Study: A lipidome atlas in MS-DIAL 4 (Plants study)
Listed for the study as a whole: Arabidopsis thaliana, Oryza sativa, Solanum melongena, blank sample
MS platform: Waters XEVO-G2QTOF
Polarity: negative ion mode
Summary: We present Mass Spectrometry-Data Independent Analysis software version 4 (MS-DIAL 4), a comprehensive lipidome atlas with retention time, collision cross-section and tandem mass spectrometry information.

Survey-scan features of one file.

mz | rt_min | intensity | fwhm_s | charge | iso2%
144.880 | 13.67 | 2.6e2 | 7 | - | -
182.835 | 13.68 | 4.6e2 | 1 | - | -
303.938 | 13.68 | 2.9e2 | 3 | - | -
146.965 | 13.69 | 2.8e2 | 2 | - | -
132.871 | 13.70 | 2.5e2 | 3 | - | -
182.837 | 13.70 | 2.5e2 | 2 | - | -
210.952 | 13.70 | 4.9e2 | 2 | - | -
249.979 | 13.70 | 3.3e2 | 1 | - | -
100.933 | 13.71 | 5.3e2 | 7 | - | -
148.050 | 13.71 | 3.5e2 | 3 | - | -
134.035 | 13.71 | 2.5e2 | 2 | - | -
341.050 | 13.72 | 5.8e2 | 8 | - | -
180.923 | 13.72 | 3.6e2 | 2 | - | -
123.059 | 13.72 | 2.6e2 | 3 | - | -
110.038 | 13.72 | 2.7e2 | 2 | - | -
121.041 | 13.72 | 2.6e2 | 3 | - | -
106.041 | 13.73 | 5.1e2 | 2 | - | -
210.947 | 13.73 | 4.8e2 | 1 | - | -
320.718 | 13.73 | 3.4e2 | 7 | - | -
187.860 | 13.73 | 6.6e2 | 4 | - | -
324.712 | 13.73 | 3.6e2 | 2 | - | -
160.843 | 13.74 | 5.3e2 | 10 | - | -
189.856 | 13.74 | 2.9e2 | 2 | - | -
123.054 | 13.74 | 2.4e2 | 2 | - | -
205.839 | 13.75 | 2.6e2 | 3 | - | -
125.875 | 13.75 | 4.0e2 | 4 | - | -
190.929 | 13.75 | 3.1e2 | 3 | - | -
239.904 | 13.76 | 5.4e2 | 2 | - | -
257.822 | 13.76 | 5.4e2 | 2 | - | -
313.969 | 13.76 | 3.3e2 | 2 | - | -
107.025 | 13.76 | 2.6e2 | 4 | - | -
123.058 | 13.76 | 2.4e2 | 1 | - | -
224.902 | 13.77 | 2.7e2 | 2 | - | -
221.841 | 13.77 | 5.6e2 | 4 | - | -
231.929 | 13.78 | 3.9e2 | 2 | - | -
144.881 | 13.78 | 4.2e2 | 2 | - | -
180.923 | 13.78 | 2.9e2 | 4 | - | -
182.841 | 13.78 | 2.6e2 | 2 | - | -
125.872 | 13.78 | 2.5e2 | 2 | - | -
207.838 | 13.78 | 2.5e2 | 2 | - | -
189.859 | 13.79 | 6.2e2 | 5 | - | -
142.882 | 13.79 | 3.0e2 | 3 | - | -
215.871 | 13.79 | 3.0e2 | 4 | - | -
174.956 | 13.79 | 4.9e2 | 3 | - | -
136.052 | 13.79 | 3.9e2 | 3 | - | -
229.875 | 13.79 | 2.8e2 | 7 | - | -
146.936 | 13.80 | 3.5e2 | 4 | - | -
322.719 | 13.80 | 3.1e2 | 2 | - | -
228.963 | 13.80 | 3.0e2 | 2 | - | -
100.935 | 13.80 | 6.0e2 | 5 | - | -
255.822 | 13.80 | 3.2e2 | 5 | - | -
322.711 | 13.81 | 5.7e2 | 2 | - | -
228.958 | 13.81 | 3.6e2 | 3 | - | -
261.895 | 13.82 | 3.9e2 | 2 | - | -
249.978 | 13.82 | 3.1e2 | 2 | - | -
145.929 | 13.82 | 3.0e2 | 3 | - | -
695.462 | 13.82 | 2.7e2 | 2 | - | -
137.009 | 13.83 | 2.8e2 | 2 | - | -
146.963 | 13.84 | 3.1e2 | 3 | - | -
164.837 | 13.84 | 4.0e2 | 2 | - | -
144.880 | 13.84 | 3.7e2 | 3 | - | -
216.879 | 13.84 | 2.9e2 | 2 | - | -
322.716 | 13.85 | 5.9e2 | 2 | - | -
255.825 | 13.85 | 5.9e2 | 3 | - | -
205.840 | 13.85 | 2.5e2 | 2 | - | -
215.870 | 13.85 | 2.4e2 | 2 | - | -
162.839 | 13.86 | 4.6e2 | 12 | - | -
299.004 | 13.86 | 2.6e2 | 7 | - | -
303.936 | 13.86 | 2.4e2 | 3 | - | -
320.717 | 13.86 | 5.2e2 | 5 | - | -
124.052 | 13.86 | 2.9e2 | 3 | - | -
190.931 | 13.86 | 2.6e2 | 4 | - | -
205.837 | 13.87 | 3.7e2 | 2 | - | -
144.923 | 13.87 | 2.4e2 | 5 | - | -
102.947 | 13.88 | 2.8e2 | 2 | - | -
221.842 | 13.88 | 5.1e2 | 1 | - | -
228.959 | 13.88 | 2.6e2 | 3 | - | -
158.977 | 13.89 | 4.0e2 | 3 | - | -
142.880 | 13.89 | 2.6e2 | 2 | - | -
160.839 | 13.89 | 4.1e2 | 4 | - | -
145.932 | 13.89 | 2.5e2 | 3 | - | -
320.719 | 13.90 | 6.3e2 | 2 | - | -
142.883 | 13.90 | 4.6e2 | 2 | - | -
239.902 | 13.90 | 3.4e2 | 3 | - | -
249.973 | 13.90 | 2.6e2 | 2 | - | -
178.980 | 13.91 | 6.5e2 | 2 | - | -
313.969 | 13.91 | 3.4e2 | 2 | - | -
299.006 | 13.92 | 2.9e2 | 2 | - | -
125.873 | 13.92 | 3.9e2 | 4 | - | -
158.980 | 13.92 | 3.6e2 | 2 | - | -
229.877 | 13.92 | 3.3e2 | 3 | - | -
144.883 | 13.92 | 3.0e2 | 4 | - | -
263.889 | 13.92 | 2.6e2 | 4 | - | -
210.952 | 13.93 | 6.0e2 | 6 | - | -
134.868 | 13.93 | 3.4e2 | 1 | - | -
174.956 | 13.93 | 3.2e2 | 9 | - | -
146.939 | 13.93 | 5.9e2 | 6 | - | -
190.929 | 13.94 | 2.4e2 | 5 | - | -
158.976 | 13.94 | 4.6e2 | 2 | - | -
124.051 | 13.94 | 4.2e2 | 3 | - | -
249.979 | 13.95 | 3.1e2 | 4 | - | -
322.715 | 13.95 | 4.5e2 | 11 | - | -
324.714 | 13.95 | 2.8e2 | 7 | - | -
137.010 | 13.95 | 2.5e2 | 3 | - | -
187.861 | 13.96 | 5.9e2 | 9 | - | -
134.033 | 13.96 | 2.5e2 | 2 | - | -
146.964 | 13.96 | 2.4e2 | 3 | - | -
110.039 | 13.97 | 2.9e2 | 1 | - | -
178.979 | 13.97 | 6.1e2 | 7 | - | -
142.884 | 13.97 | 3.4e2 | 1 | - | -
341.050 | 13.99 | 5.0e2 | 5 | - | -
320.716 | 13.99 | 3.8e2 | 8 | - | -
261.895 | 13.99 | 3.4e2 | 4 | - | -
231.930 | 13.99 | 2.7e2 | 2 | - | -
210.948 | 14.00 | 6.3e2 | 2 | - | -
257.820 | 14.01 | 5.2e2 | 2 | - | -
318.720 | 14.01 | 2.8e2 | 2 | - | -
145.932 | 14.02 | 3.6e2 | 3 | - | -
101.935 | 14.02 | 3.3e2 | 3 | - | -
146.968 | 14.02 | 3.0e2 | 3 | - | -
127.871 | 14.02 | 2.9e2 | 4 | - | -
144.921 | 14.03 | 3.0e2 | 4 | - | -
161.849 | 14.03 | 3.0e2 | 3 | - | -
125.871 | 14.03 | 4.0e2 | 4 | - | -
148.054 | 14.03 | 2.6e2 | 3 | - | -
210.951 | 14.05 | 5.0e2 | 4 | - | -
303.939 | 14.05 | 3.0e2 | 3 | - | -
257.820 | 14.05 | 4.4e2 | 9 | - | -
158.975 | 14.06 | 4.0e2 | 1 | - | -
132.867 | 14.06 | 2.5e2 | 2 | - | -
261.892 | 14.06 | 2.5e2 | 4 | - | -
217.864 | 14.06 | 3.1e2 | 3 | - | -
127.052 | 14.06 | 2.7e2 | 1 | - | -
313.970 | 14.06 | 2.6e2 | 3 | - | -
320.714 | 14.07 | 3.9e2 | 3 | - | -
146.939 | 14.07 | 3.2e2 | 6 | - | -
144.923 | 14.07 | 2.7e2 | 3 | - | -
255.822 | 14.08 | 4.1e2 | 7 | - | -
136.052 | 14.08 | 3.0e2 | 4 | - | -
123.056 | 14.08 | 2.5e2 | 2 | - | -
239.908 | 14.09 | 2.8e2 | 3 | - | -
256.954 | 14.09 | 5.4e2 | 3 | - | -
299.004 | 14.09 | 4.4e2 | 2 | - | -
320.718 | 14.10 | 4.1e2 | 4 | - | -
197.805 | 14.10 | 2.7e2 | 2 | - | -
303.944 | 14.11 | 2.7e2 | 3 | - | -
146.966 | 14.12 | 3.6e2 | 4 | - | -
305.937 | 14.13 | 3.3e2 | 4 | - | -
182.837 | 14.13 | 3.7e2 | 1 | - | -
215.867 | 14.13 | 2.4e2 | 1 | - | -
144.884 | 14.14 | 3.2e2 | 7 | - | -
148.051 | 14.14 | 3.2e2 | 2 | - | -
180.923 | 14.14 | 3.6e2 | 2 | - | -
299.001 | 14.14 | 3.4e2 | 4 | - | -
146.937 | 14.14 | 2.4e2 | 2 | - | -
261.898 | 14.15 | 5.0e2 | 2 | - | -
168.885 | 14.15 | 2.6e2 | 1 | - | -
320.719 | 14.16 | 6.6e2 | 2 | - | -
303.940 | 14.16 | 4.0e2 | 2 | - | -
134.036 | 14.16 | 3.6e2 | 2 | - | -
124.051 | 14.16 | 2.9e2 | 3 | - | -
221.840 | 14.17 | 4.5e2 | 2 | - | -
197.809 | 14.17 | 3.8e2 | 2 | - | -
146.940 | 14.17 | 4.9e2 | 2 | - | -
158.976 | 14.17 | 4.7e2 | 6 | - | -
125.873 | 14.17 | 3.7e2 | 2 | - | -
215.870 | 14.17 | 3.1e2 | 2 | - | -
256.957 | 14.18 | 6.6e2 | 9 | - | -
189.857 | 14.18 | 4.8e2 | 9 | - | -
125.871 | 14.18 | 4.7e2 | 5 | - | -
145.930 | 14.18 | 2.7e2 | 2 | - | -
136.051 | 14.18 | 3.1e2 | 2 | - | -
162.841 | 14.20 | 3.6e2 | 3 | - | -
239.899 | 14.20 | 2.6e2 | 2 | - | -
324.713 | 14.20 | 2.6e2 | 2 | - | -
187.863 | 14.20 | 4.4e2 | 3 | - | -
110.037 | 14.20 | 2.5e2 | 2 | - | -
121.037 | 14.20 | 2.4e2 | 2 | - | -
221.844 | 14.20 | 6.7e2 | 1 | - | -
313.971 | 14.20 | 3.1e2 | 3 | - | -
351.947 | 14.21 | 2.5e2 | 2 | - | -
341.047 | 14.22 | 4.4e2 | 5 | - | -
106.041 | 14.22 | 3.1e2 | 3 | - | -
322.715 | 14.22 | 4.7e2 | 3 | - | -
313.966 | 14.22 | 3.1e2 | 5 | - | -
142.883 | 14.22 | 3.0e2 | 2 | - | -
144.922 | 14.23 | 3.5e2 | 2 | - | -
215.867 | 14.23 | 3.0e2 | 3 | - | -
125.876 | 14.23 | 3.2e2 | 1 | - | -
261.891 | 14.23 | 3.2e2 | 4 | - | -
160.845 | 14.24 | 4.3e2 | 3 | - | -
341.055 | 14.24 | 3.4e2 | 2 | - | -
207.837 | 14.24 | 4.2e2 | 6 | - | -
298.999 | 14.25 | 3.2e2 | 3 | - | -
137.009 | 14.25 | 3.4e2 | 3 | - | -
205.839 | 14.26 | 4.0e2 | 2 | - | -
217.865 | 14.26 | 3.2e2 | 3 | - | -
134.037 | 14.26 | 3.1e2 | 1 | - | -
257.819 | 14.27 | 5.0e2 | 12 | - | -
127.052 | 14.27 | 3.5e2 | 2 | - | -
144.926 | 14.28 | 3.0e2 | 2 | - | -
341.048 | 14.28 | 4.5e2 | 5 | - | -
318.717 | 14.28 | 2.6e2 | 4 | - | -
136.052 | 14.28 | 2.5e2 | 2 | - | -
123.057 | 14.28 | 2.4e2 | 2 | - | -
162.839 | 14.29 | 4.5e2 | 5 | - | -
303.936 | 14.29 | 3.8e2 | 3 | - | -
161.848 | 14.29 | 3.8e2 | 2 | - | -
142.883 | 14.29 | 4.4e2 | 2 | - | -
146.966 | 14.29 | 3.6e2 | 3 | - | -
261.897 | 14.29 | 2.7e2 | 2 | - | -
125.872 | 14.30 | 4.4e2 | 4 | - | -
158.973 | 14.30 | 6.2e2 | 4 | - | -
256.956 | 14.30 | 5.5e2 | 6 | - | -
162.836 | 14.31 | 3.0e2 | 2 | - | -
303.941 | 14.31 | 2.8e2 | 2 | - | -
205.841 | 14.33 | 3.5e2 | 6 | - | -
182.838 | 14.33 | 3.2e2 | 2 | - | -
259.821 | 14.33 | 2.4e2 | 2 | - | -
221.842 | 14.34 | 6.3e2 | 6 | - | -
299.000 | 14.34 | 4.4e2 | 3 | - | -
124.054 | 14.34 | 3.7e2 | 2 | - | -
207.834 | 14.34 | 3.1e2 | 1 | - | -
174.957 | 14.34 | 2.4e2 | 7 | - | -
141.867 | 14.34 | 2.7e2 | 2 | - | -
322.714 | 14.34 | 5.1e2 | 2 | - | -
102.949 | 14.35 | 2.9e2 | 3 | - | -
341.054 | 14.35 | 4.0e2 | 6 | - | -
106.041 | 14.36 | 3.8e2 | 2 | - | -
134.035 | 14.37 | 4.0e2 | 2 | - | -
189.854 | 14.37 | 2.6e2 | 2 | - | -
123.056 | 14.38 | 4.0e2 | 5 | - | -
187.862 | 14.38 | 4.2e2 | 6 | - | -
144.884 | 14.38 | 3.4e2 | 6 | - | -
190.928 | 14.38 | 2.6e2 | 4 | - | -
249.978 | 14.39 | 3.3e2 | 4 | - | -
207.838 | 14.39 | 3.7e2 | 2 | - | -
145.929 | 14.39 | 2.9e2 | 2 | - | -
210.952 | 14.39 | 4.6e2 | 5 | - | -
144.921 | 14.39 | 4.4e2 | 3 | - | -
215.866 | 14.40 | 5.3e2 | 2 | - | -
160.844 | 14.40 | 4.0e2 | 8 | - | -
235.923 | 14.40 | 3.0e2 | 2 | - | -
256.955 | 14.40 | 6.0e2 | 4 | - | -
144.878 | 14.41 | 2.6e2 | 2 | - | -
190.924 | 14.41 | 2.5e2 | 3 | - | -
257.822 | 14.41 | 4.1e2 | 7 | - | -
239.904 | 14.41 | 3.7e2 | 2 | - | -
146.939 | 14.42 | 3.8e2 | 4 | - | -
263.892 | 14.42 | 3.3e2 | 3 | - | -
136.053 | 14.42 | 2.4e2 | 1 | - | -
320.718 | 14.43 | 3.4e2 | 8 | - | -
134.035 | 14.43 | 3.6e2 | 2 | - | -
207.839 | 14.44 | 2.8e2 | 2 | - | -
341.047 | 14.44 | 3.6e2 | 2 | - | -
106.039 | 14.45 | 2.5e2 | 2 | - | -
189.863 | 14.46 | 3.3e2 | 3 | - | -
303.944 | 14.47 | 2.4e2 | 2 | - | -
